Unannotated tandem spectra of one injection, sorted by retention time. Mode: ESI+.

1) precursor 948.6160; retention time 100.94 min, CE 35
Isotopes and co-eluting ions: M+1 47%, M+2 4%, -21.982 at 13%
BEGIN PEAKS
931.6483=46
930.1299=40
882.4593=35
816.6711=78
761.6204=100
716.7940=53
683.4659=53
631.7723=44
625.5860=60
410.1951=39
END PEAKS

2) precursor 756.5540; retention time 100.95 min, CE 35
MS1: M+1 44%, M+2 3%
BEGIN PEAKS
738.6537=100
737.6087=51
702.3043=45
671.3983=45
670.2253=25
631.8832=32
619.3937=26
547.3720=25
496.3977=65
437.4293=28
END PEAKS

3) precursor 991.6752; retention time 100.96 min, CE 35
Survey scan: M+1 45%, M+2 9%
BEGIN PEAKS
932.4468=5
679.3630=15
510.4069=5
496.2969=100
478.4808=35
END PEAKS

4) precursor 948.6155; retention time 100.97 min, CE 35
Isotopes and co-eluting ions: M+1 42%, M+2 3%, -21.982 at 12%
BEGIN PEAKS
931.6245=14
930.8410=100
929.6635=22
901.2471=28
898.5215=57
790.8724=12
761.5545=58
743.1549=13
663.6637=17
411.2440=12
END PEAKS

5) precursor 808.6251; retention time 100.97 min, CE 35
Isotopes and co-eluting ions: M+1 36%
BEGIN PEAKS
497.4182=26
496.4283=100
419.3895=4
END PEAKS

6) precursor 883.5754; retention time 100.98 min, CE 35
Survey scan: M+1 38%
BEGIN PEAKS
866.0839=100
847.6377=56
716.7842=44
715.2298=44
628.2200=50
604.3516=41
600.3551=58
572.3732=45
518.3553=79
274.0250=70
END PEAKS

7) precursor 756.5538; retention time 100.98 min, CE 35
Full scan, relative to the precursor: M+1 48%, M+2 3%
BEGIN PEAKS
739.8971=35
712.5483=44
638.4069=82
600.5422=56
594.9514=61
535.5543=38
478.5303=75
477.0125=100
393.1866=83
235.2175=39
END PEAKS

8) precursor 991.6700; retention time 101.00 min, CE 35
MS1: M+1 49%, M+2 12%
BEGIN PEAKS
679.3264=11
510.2544=9
496.2911=100
478.5392=38
END PEAKS

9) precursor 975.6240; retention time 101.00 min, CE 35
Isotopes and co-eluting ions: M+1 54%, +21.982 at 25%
BEGIN PEAKS
957.8975=88
901.1592=65
899.5894=46
863.5798=40
817.4944=47
801.8258=40
719.3259=92
681.4537=100
663.0800=55
575.6271=52
END PEAKS

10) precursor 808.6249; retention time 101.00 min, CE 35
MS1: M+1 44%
BEGIN PEAKS
497.4270=34
496.4210=100
419.4017=5
END PEAKS

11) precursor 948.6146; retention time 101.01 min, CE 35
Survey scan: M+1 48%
BEGIN PEAKS
931.6498=27
929.6214=28
915.8037=51
860.5842=34
761.4870=100
705.3353=33
525.3454=37
522.5640=36
518.3819=81
469.3663=34
END PEAKS

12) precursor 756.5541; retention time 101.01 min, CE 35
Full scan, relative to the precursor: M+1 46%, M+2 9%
BEGIN PEAKS
738.6599=63
720.7807=81
682.4358=38
654.4937=70
639.4569=39
638.3157=54
559.2191=100
496.5378=49
474.3619=38
328.3217=62
END PEAKS

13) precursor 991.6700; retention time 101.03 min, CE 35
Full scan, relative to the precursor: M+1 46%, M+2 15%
BEGIN PEAKS
679.2743=16
510.3679=7
496.2604=100
478.3876=30
END PEAKS

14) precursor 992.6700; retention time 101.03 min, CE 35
BEGIN PEAKS
680.4877=5
679.3533=18
510.3042=5
497.4056=16
496.2812=100
479.4199=7
478.4042=30
END PEAKS

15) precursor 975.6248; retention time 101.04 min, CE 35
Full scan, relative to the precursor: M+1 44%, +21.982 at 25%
BEGIN PEAKS
958.5790=35
885.5001=60
875.1589=76
859.5123=50
855.1602=100
783.8121=35
677.5731=32
665.5517=41
645.5026=79
423.1935=31
END PEAKS

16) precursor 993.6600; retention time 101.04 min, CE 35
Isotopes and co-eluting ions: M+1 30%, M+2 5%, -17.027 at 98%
BEGIN PEAKS
975.6892=7
681.4979=7
680.2831=22
679.2753=13
511.4075=7
498.3865=16
497.3292=93
496.2852=100
479.3890=28
478.4256=40
END PEAKS

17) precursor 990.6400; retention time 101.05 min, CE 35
BEGIN PEAKS
829.7725=8
827.9166=11
775.4529=7
733.5681=39
711.6387=7
611.9638=9
522.2697=7
496.9057=8
496.2586=100
419.5143=27
END PEAKS

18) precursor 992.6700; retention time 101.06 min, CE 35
BEGIN PEAKS
680.1735=4
679.2324=19
510.3607=9
497.3102=21
496.2977=100
479.4927=8
478.3963=35
END PEAKS

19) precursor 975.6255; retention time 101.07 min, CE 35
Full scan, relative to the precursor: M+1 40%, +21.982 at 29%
BEGIN PEAKS
957.8587=99
947.7045=54
903.4436=77
875.3376=61
812.5977=53
729.8283=53
719.2618=55
682.8812=100
621.3167=89
532.3709=54
END PEAKS

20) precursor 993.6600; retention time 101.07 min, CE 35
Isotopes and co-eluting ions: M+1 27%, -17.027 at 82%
BEGIN PEAKS
975.5990=10
680.3320=18
679.2595=9
511.3544=7
510.4452=6
498.4304=12
497.3977=100
496.2709=89
479.5106=33
478.4846=40
END PEAKS

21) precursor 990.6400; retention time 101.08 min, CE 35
BEGIN PEAKS
971.8724=29
733.5717=100
725.7032=32
660.6147=33
658.5713=24
642.4776=24
565.7302=27
559.4850=38
496.0140=64
419.4082=72
END PEAKS

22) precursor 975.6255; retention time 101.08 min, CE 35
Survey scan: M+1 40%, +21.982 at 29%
BEGIN PEAKS
958.5495=75
944.9000=51
940.7622=86
738.5076=55
706.5783=58
699.5172=100
626.4737=49
619.6454=78
548.6551=71
497.4417=49
END PEAKS

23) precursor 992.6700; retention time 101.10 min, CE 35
BEGIN PEAKS
932.8621=4
680.3983=3
679.2375=13
620.5109=2
510.2957=6
497.3599=19
496.2846=100
479.4878=9
478.3501=34
END PEAKS

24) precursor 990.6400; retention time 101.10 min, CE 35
BEGIN PEAKS
971.8772=24
944.8728=15
735.7465=17
733.5696=23
668.4294=47
660.5940=21
517.3193=14
496.5024=100
478.3207=19
419.2825=14
END PEAKS

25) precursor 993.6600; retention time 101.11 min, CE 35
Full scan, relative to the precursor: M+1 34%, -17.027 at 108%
BEGIN PEAKS
975.5144=9
683.5923=9
680.3117=18
679.1476=10
510.5099=7
498.2817=11
497.2734=100
496.3102=89
479.4238=32
478.4449=30
END PEAKS

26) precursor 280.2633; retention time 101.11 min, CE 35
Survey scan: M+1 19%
BEGIN PEAKS
263.1862=100
249.0973=3
245.2562=46
179.0855=2
165.0976=4
END PEAKS

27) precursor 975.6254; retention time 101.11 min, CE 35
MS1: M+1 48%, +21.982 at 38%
BEGIN PEAKS
945.0912=34
941.5689=49
927.0176=47
916.5153=68
899.2499=71
890.9770=30
681.9106=100
653.8536=36
640.4647=51
631.4258=42
END PEAKS

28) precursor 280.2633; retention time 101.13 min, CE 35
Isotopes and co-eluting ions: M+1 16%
BEGIN PEAKS
263.1608=100
245.3078=49
221.2435=2
198.2005=2
184.1609=3
179.1635=2
170.2027=2
165.0562=3
END PEAKS

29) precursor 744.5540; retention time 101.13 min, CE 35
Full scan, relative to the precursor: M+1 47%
BEGIN PEAKS
727.5611=66
726.7869=74
698.4316=24
695.5506=13
685.4439=16
683.6124=16
626.6780=12
603.6086=100
463.3689=11
267.2224=19
END PEAKS

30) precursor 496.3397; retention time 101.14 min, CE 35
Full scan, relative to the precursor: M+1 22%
BEGIN PEAKS
480.3931=100
478.3100=6
466.6882=5
186.0190=20
185.0003=22
183.9909=45
END PEAKS

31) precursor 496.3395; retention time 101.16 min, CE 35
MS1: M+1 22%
BEGIN PEAKS
478.4138=100
184.0141=84
END PEAKS

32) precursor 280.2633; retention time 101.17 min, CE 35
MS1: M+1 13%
BEGIN PEAKS
263.1478=100
245.1841=48
224.2294=2
198.1913=2
184.0905=3
179.1134=2
165.0462=3
151.0699=2
149.0642=2
135.0983=2
END PEAKS

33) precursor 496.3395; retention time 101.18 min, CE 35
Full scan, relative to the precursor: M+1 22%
BEGIN PEAKS
480.4349=95
479.3917=100
466.9850=3
449.3009=3
186.1176=16
185.0457=38
184.0119=98
END PEAKS

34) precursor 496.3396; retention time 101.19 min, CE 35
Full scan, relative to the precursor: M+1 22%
BEGIN PEAKS
478.4122=100
184.0535=91
END PEAKS

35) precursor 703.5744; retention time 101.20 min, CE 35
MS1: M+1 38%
BEGIN PEAKS
686.4998=26
685.5048=100
576.7065=4
568.2582=9
563.5225=10
533.7838=4
530.4352=4
521.0738=4
391.4507=4
351.4273=11
END PEAKS

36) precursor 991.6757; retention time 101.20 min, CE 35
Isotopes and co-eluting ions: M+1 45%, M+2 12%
BEGIN PEAKS
975.6606=14
713.7220=7
683.4731=19
680.4473=21
679.3520=13
498.3915=18
497.2957=100
496.2875=94
479.3777=32
478.3661=27
END PEAKS

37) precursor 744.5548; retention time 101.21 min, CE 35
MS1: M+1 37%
BEGIN PEAKS
727.3415=100
726.6308=11
699.6499=10
639.8801=9
627.1089=14
603.3989=59
496.5148=9
491.9929=7
462.1999=7
312.8151=7
END PEAKS

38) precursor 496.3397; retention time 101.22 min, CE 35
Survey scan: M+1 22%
BEGIN PEAKS
478.4105=100
184.0005=84
END PEAKS

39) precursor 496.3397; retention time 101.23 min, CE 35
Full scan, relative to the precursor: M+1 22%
BEGIN PEAKS
479.4231=45
478.4185=100
185.0673=7
183.9970=100
END PEAKS

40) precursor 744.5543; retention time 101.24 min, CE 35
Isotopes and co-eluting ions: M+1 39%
BEGIN PEAKS
727.4720=20
726.3467=10
698.8510=6
639.5716=6
603.4582=100
536.6724=6
531.4726=10
430.4612=14
405.0026=8
317.0541=8
END PEAKS

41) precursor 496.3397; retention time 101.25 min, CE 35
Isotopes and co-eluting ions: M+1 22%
BEGIN PEAKS
479.3697=38
478.4310=96
185.1434=5
183.9997=100
END PEAKS

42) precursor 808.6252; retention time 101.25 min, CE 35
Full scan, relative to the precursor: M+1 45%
BEGIN PEAKS
496.4030=100
419.3962=4
END PEAKS

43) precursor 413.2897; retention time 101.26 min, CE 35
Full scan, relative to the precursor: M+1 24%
BEGIN PEAKS
313.3104=100
257.2295=4
239.0527=3
175.0801=10
END PEAKS

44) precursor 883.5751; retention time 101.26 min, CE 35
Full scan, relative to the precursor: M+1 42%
BEGIN PEAKS
753.3110=33
641.5602=65
628.6447=46
627.4979=33
603.7368=41
570.2182=100
568.8247=41
550.7076=31
533.3765=40
264.2061=36
END PEAKS

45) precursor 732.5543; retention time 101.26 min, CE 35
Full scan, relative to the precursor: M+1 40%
BEGIN PEAKS
715.2386=15
714.4708=2
611.2272=13
591.6454=100
577.6355=6
475.4399=2
402.0731=2
END PEAKS

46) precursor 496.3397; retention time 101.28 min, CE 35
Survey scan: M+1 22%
BEGIN PEAKS
479.4016=87
478.4458=65
185.0957=16
184.0076=100
END PEAKS

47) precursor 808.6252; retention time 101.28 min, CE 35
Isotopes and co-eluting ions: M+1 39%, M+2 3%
BEGIN PEAKS
496.4214=100
419.4619=5
END PEAKS

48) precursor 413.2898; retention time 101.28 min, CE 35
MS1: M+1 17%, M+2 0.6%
BEGIN PEAKS
313.3131=100
257.3135=5
239.2002=3
174.9923=11
END PEAKS

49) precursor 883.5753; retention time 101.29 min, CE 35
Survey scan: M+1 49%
BEGIN PEAKS
866.0775=40
864.1166=23
668.5833=100
646.7778=70
582.4675=16
563.5336=55
453.7551=20
END PEAKS

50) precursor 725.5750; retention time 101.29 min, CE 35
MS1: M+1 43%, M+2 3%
BEGIN PEAKS
690.3068=46
689.3560=5
672.4238=11
625.5235=34
569.1804=5
551.5859=21
469.3795=100
413.3377=47
369.2340=9
313.1611=14
END PEAKS

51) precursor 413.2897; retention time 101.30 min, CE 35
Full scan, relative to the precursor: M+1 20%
BEGIN PEAKS
313.3008=100
257.2961=5
239.0066=4
175.0195=11
END PEAKS

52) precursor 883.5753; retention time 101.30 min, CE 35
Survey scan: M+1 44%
BEGIN PEAKS
865.7390=67
787.7340=48
783.6761=50
765.4067=43
683.3132=100
682.3065=67
659.6052=49
570.3393=66
553.8816=45
387.3629=41
END PEAKS

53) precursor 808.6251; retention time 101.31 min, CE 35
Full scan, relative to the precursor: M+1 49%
BEGIN PEAKS
496.4311=100
419.3802=6
END PEAKS

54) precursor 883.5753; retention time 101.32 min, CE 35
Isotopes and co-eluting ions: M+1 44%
BEGIN PEAKS
866.6221=89
856.3198=26
831.3707=39
809.2485=100
709.6110=46
696.3433=98
628.6833=35
542.1472=26
477.2858=25
409.7194=32
END PEAKS

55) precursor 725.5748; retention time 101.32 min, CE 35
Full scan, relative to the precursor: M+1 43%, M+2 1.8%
BEGIN PEAKS
690.2303=9
689.2458=27
666.6197=6
625.4246=29
569.3802=4
551.5871=18
469.2676=100
413.3278=54
369.3083=8
313.1965=13
END PEAKS

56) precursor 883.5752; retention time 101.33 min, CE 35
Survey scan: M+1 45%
BEGIN PEAKS
866.8071=71
795.4236=84
790.5578=63
615.5843=66
571.9937=92
570.5513=63
515.0458=100
496.4745=66
479.5389=69
453.4487=63
END PEAKS

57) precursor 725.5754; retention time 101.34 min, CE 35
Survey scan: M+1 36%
BEGIN PEAKS
690.3142=10
689.1668=5
625.5377=34
569.0868=9
551.5688=19
469.3635=100
413.3489=50
369.4423=8
313.2517=12
295.2753=5
END PEAKS

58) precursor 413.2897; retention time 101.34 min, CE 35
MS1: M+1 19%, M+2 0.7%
BEGIN PEAKS
314.2913=43
313.3190=100
257.2531=5
239.0719=4
175.0012=15
END PEAKS

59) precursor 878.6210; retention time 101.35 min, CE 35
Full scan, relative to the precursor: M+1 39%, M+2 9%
BEGIN PEAKS
861.8242=100
861.0793=54
847.4015=85
828.6960=73
798.3721=49
777.6661=53
743.4123=53
741.4515=41
537.6400=39
432.4874=41
END PEAKS

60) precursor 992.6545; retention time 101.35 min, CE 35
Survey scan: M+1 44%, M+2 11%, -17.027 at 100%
BEGIN PEAKS
933.6935=3
680.3716=5
679.3306=16
620.3964=4
510.2286=7
497.3069=26
496.2820=100
479.5086=8
478.4657=34
419.2890=2
END PEAKS

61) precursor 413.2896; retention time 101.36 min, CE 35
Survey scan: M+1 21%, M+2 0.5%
BEGIN PEAKS
313.3247=100
257.2060=5
239.0479=3
175.9726=2
175.0047=16
END PEAKS

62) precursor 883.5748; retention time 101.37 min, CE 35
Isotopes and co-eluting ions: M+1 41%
BEGIN PEAKS
865.7432=16
783.6902=28
631.5794=55
599.7034=35
572.5269=100
571.3633=99
570.1341=30
546.5812=20
295.1064=31
260.1119=21
END PEAKS

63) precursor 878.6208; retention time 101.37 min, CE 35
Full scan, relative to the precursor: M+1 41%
BEGIN PEAKS
861.6276=64
860.7855=100
859.6032=45
810.7925=39
797.7711=46
781.7891=32
716.2355=42
618.5810=98
565.4193=31
459.3875=37
END PEAKS

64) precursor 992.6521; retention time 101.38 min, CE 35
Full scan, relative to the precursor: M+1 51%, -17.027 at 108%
BEGIN PEAKS
933.5148=3
683.4973=3
679.3299=11
605.5723=3
510.3636=6
497.3620=26
496.2893=100
479.3588=4
478.4349=30
307.9936=3
END PEAKS

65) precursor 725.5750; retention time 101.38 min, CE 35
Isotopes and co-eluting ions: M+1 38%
BEGIN PEAKS
625.4336=32
569.2228=7
552.5598=6
551.5068=12
470.2831=12
469.2661=100
414.3036=11
413.2437=58
369.3647=9
313.2098=17
END PEAKS

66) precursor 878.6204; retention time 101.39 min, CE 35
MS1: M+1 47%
BEGIN PEAKS
860.5123=72
859.5675=36
847.0176=100
829.7834=38
749.4111=50
714.7752=73
621.2131=36
572.0499=43
472.1596=49
262.0924=49
END PEAKS

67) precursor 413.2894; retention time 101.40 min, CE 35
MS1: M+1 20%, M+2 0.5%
BEGIN PEAKS
314.2968=22
313.2909=100
257.2887=5
239.1371=3
175.0297=14
END PEAKS

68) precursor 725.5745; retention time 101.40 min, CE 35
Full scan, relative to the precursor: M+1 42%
BEGIN PEAKS
625.4387=32
569.5462=5
552.6061=5
551.5242=16
470.3771=12
469.2780=100
414.3152=9
413.2795=50
369.3836=9
313.2507=13
END PEAKS

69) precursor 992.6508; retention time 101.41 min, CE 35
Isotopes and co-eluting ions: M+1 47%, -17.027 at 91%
BEGIN PEAKS
830.7760=2
711.6177=6
683.5575=5
679.9927=4
679.3443=14
510.4215=3
497.2930=34
496.3118=100
479.4603=5
478.4673=18
END PEAKS

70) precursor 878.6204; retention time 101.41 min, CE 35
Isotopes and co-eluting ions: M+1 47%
BEGIN PEAKS
861.7911=100
829.4200=77
744.5394=51
743.2252=20
707.7223=47
627.0572=32
602.0092=74
596.3904=25
430.2219=28
319.3293=37
END PEAKS

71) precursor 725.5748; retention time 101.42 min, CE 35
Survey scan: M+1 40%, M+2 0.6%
BEGIN PEAKS
626.4321=7
625.4241=33
569.0161=7
551.5715=14
470.3696=11
469.2734=100
414.2395=9
413.3055=56
369.2443=12
313.2266=13
END PEAKS

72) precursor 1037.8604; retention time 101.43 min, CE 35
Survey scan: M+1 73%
BEGIN PEAKS
937.6116=100
863.8357=73
781.5062=29
725.6586=83
666.1984=3
643.1558=6
642.4305=6
625.5854=55
429.4027=7
373.3526=2
END PEAKS

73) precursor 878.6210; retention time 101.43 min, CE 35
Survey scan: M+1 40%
BEGIN PEAKS
861.3414=100
777.3763=34
757.3361=38
694.3466=37
604.1671=35
603.4980=42
591.0485=45
588.5973=38
436.1141=49
429.4909=40
END PEAKS

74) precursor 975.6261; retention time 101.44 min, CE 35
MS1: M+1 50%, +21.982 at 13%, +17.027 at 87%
BEGIN PEAKS
957.3774=65
943.5081=48
939.4211=51
901.6313=79
855.7048=47
832.5404=70
809.2194=54
789.4973=62
657.7179=100
545.5738=78
END PEAKS

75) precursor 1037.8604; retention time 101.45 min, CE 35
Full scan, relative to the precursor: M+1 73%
BEGIN PEAKS
938.6877=100
937.6390=57
864.8722=86
863.9875=62
782.6302=31
781.4569=28
726.6572=100
725.6140=95
626.5972=46
625.5250=71
END PEAKS

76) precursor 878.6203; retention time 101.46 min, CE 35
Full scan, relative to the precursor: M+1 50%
BEGIN PEAKS
861.7993=100
848.4683=39
847.7980=29
831.0118=29
829.2136=39
783.8033=30
707.8405=76
563.6822=31
508.3973=29
310.8032=30
END PEAKS

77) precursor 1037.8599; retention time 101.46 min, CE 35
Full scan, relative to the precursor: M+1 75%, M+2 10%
BEGIN PEAKS
1019.8507=9
937.6343=100
863.8590=89
781.5261=30
725.5107=91
666.0374=3
642.9404=15
625.5158=60
429.3133=7
373.3372=5
END PEAKS

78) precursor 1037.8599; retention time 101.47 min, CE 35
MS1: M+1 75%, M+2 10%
BEGIN PEAKS
938.6718=72
937.6559=100
864.9802=65
863.8895=74
782.6537=18
781.4952=36
726.6354=52
725.5807=92
626.4911=40
625.4901=64
END PEAKS

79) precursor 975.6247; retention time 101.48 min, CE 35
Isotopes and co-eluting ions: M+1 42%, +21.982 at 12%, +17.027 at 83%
BEGIN PEAKS
956.7087=42
904.9999=31
713.4583=39
675.4942=48
663.1089=100
656.7434=29
627.5402=35
518.3914=28
507.3401=58
475.4839=46
END PEAKS

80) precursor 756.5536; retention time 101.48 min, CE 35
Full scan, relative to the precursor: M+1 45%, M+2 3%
BEGIN PEAKS
737.3815=38
729.7900=28
669.5629=83
655.8790=29
638.4515=100
615.6457=27
589.6709=27
525.7388=26
493.3284=41
455.4431=26
END PEAKS

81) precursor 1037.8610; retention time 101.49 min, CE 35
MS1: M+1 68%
BEGIN PEAKS
1019.8784=6
937.6781=100
863.9023=89
781.6615=26
725.6497=87
643.1122=6
642.1774=4
625.4567=56
429.4274=7
371.4046=3
END PEAKS

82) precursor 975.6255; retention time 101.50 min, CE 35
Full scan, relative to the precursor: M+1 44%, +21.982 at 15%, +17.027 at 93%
BEGIN PEAKS
957.0927=46
939.6291=49
901.4211=100
875.4900=73
850.3774=61
817.4410=44
719.4866=47
657.6187=49
623.8528=41
496.7641=47
END PEAKS

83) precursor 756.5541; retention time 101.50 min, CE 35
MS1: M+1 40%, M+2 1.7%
BEGIN PEAKS
739.7630=19
738.3311=40
735.2828=52
689.2864=22
638.3364=100
637.5385=33
585.5636=26
518.4724=52
478.7589=13
463.3857=47
END PEAKS

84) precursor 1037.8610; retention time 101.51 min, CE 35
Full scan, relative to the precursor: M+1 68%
BEGIN PEAKS
938.7003=100
937.6718=74
864.9302=91
863.8822=52
782.7253=27
781.5823=33
726.5817=92
725.5449=83
626.6138=55
625.4493=71
END PEAKS

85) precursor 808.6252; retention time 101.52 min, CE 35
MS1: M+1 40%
BEGIN PEAKS
497.5386=32
496.4229=100
419.4066=5
END PEAKS

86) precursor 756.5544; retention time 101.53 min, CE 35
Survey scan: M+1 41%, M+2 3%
BEGIN PEAKS
654.6732=7
638.3643=100
626.7438=8
590.4050=7
575.4560=7
496.4518=14
482.3558=7
420.4860=8
416.1260=16
315.2770=11
END PEAKS

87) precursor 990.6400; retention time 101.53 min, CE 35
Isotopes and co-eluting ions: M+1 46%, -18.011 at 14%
BEGIN PEAKS
973.1747=10
972.0341=29
941.6038=9
903.0226=16
683.6368=11
681.3689=7
627.3258=8
552.4144=14
497.3822=7
496.3412=100
END PEAKS

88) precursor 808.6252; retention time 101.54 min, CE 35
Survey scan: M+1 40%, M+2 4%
BEGIN PEAKS
497.5109=39
496.4211=100
419.3693=5
END PEAKS

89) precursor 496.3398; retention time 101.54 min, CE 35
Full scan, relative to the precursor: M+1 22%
BEGIN PEAKS
480.4418=100
479.8227=31
186.0939=26
185.0767=31
184.0572=77
END PEAKS

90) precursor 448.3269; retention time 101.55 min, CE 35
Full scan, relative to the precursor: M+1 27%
BEGIN PEAKS
433.0129=30
430.5102=57
420.7133=100
404.9949=59
402.3925=31
380.7487=50
361.3046=36
335.2606=43
304.2640=24
184.1582=37
END PEAKS

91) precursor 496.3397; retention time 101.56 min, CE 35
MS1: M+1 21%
BEGIN PEAKS
478.4091=100
184.0327=83
END PEAKS

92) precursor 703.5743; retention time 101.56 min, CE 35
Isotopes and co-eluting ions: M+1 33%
BEGIN PEAKS
685.5583=100
684.9432=19
671.3655=4
626.3194=6
615.6556=6
577.7803=4
567.2415=7
555.5756=3
364.3706=19
363.2206=10
END PEAKS

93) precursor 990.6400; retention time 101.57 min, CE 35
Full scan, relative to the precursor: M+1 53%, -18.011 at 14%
BEGIN PEAKS
958.6904=13
942.6266=11
940.1705=9
916.7120=19
904.7565=20
900.6884=12
879.8430=10
845.9115=10
496.5007=100
444.3712=6
END PEAKS

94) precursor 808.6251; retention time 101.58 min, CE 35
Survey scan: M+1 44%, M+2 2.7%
BEGIN PEAKS
497.4018=36
496.4167=100
419.3840=5
END PEAKS

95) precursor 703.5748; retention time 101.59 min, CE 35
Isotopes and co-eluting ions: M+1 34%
BEGIN PEAKS
685.5114=100
684.4656=8
629.6210=5
615.4873=8
603.4258=7
563.5398=10
463.1459=7
365.2204=6
364.3444=16
363.2563=20
END PEAKS

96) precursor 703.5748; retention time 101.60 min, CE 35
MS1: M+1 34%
BEGIN PEAKS
686.5833=67
685.6484=100
668.4747=20
626.4816=10
575.2921=10
569.0523=13
564.5190=10
563.3760=25
477.3058=9
245.1226=8
END PEAKS

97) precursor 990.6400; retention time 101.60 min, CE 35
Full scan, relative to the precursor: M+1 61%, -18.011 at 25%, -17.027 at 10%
BEGIN PEAKS
922.7526=8
855.4983=9
777.1189=10
679.1133=12
678.1517=10
677.3795=6
646.4278=8
590.7855=20
496.4798=100
441.1689=8
END PEAKS

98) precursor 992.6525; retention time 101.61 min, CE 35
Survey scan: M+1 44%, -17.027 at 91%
BEGIN PEAKS
976.7715=8
975.7623=23
713.4410=48
699.5685=8
683.5767=30
680.4071=20
497.2244=55
496.2661=100
479.4103=31
478.4805=18
END PEAKS

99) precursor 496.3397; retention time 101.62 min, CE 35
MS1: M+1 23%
BEGIN PEAKS
479.0489=3
478.4261=100
184.0040=90
END PEAKS

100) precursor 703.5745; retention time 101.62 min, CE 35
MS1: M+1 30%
BEGIN PEAKS
686.4777=14
685.5349=100
684.9056=17
671.2641=6
615.6065=6
407.3605=6
391.4166=5
378.3597=5
364.3061=15
363.2742=34
END PEAKS

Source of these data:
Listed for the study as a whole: food metagenome, blank sample
Acquired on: LTQ-FT (Thermo Fisher Scientific)
This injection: food: Bread; organism: food metagenome
Project: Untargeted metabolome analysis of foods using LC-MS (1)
